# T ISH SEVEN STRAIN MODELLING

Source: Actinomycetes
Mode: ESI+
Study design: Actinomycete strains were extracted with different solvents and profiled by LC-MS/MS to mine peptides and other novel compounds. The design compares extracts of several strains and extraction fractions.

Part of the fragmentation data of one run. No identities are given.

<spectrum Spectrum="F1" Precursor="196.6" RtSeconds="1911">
<x>55.3 58.5 73.6 73.6 77.1 83.0 87.4 87.4 87.4 143.5 183.6 196.5 196.5 196.6 196.6 196.6 196.7 196.7</x>
<RelativeIntensity>48 9 15 49 9 18 12 21 9 9 13 10 30 25 17 100 13 22</RelativeIntensity>
</spectrum>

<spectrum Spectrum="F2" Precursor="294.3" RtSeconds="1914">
<x>73.6 83.0 87.4 196.5 196.6 196.7 202.0 221.3 294.3</x>
<RelativeIntensity>16 6 7 10 32 12 57 100 49</RelativeIntensity>
</spectrum>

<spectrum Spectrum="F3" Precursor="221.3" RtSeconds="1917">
<x>73.6 83.0 85.9 87.4 87.4 87.4 183.6 196.5 196.6 196.6 196.6 196.7 196.7 201.9 202.0 202.1 202.3 221.3</x>
<RelativeIntensity>12 5 3 4 8 3 4 10 7 4 34 5 9 18 55 16 3 100</RelativeIntensity>
</spectrum>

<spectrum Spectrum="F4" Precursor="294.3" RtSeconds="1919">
<x>73.6 83.0 87.4 87.4 196.5 196.5 196.6 196.6 196.7 196.7 201.9 202.0 202.1 221.3 221.3 294.3 294.3 294.4</x>
<RelativeIntensity>13 5 4 6 4 9 7 33 4 10 17 57 16 3 100 45 7 6</RelativeIntensity>
</spectrum>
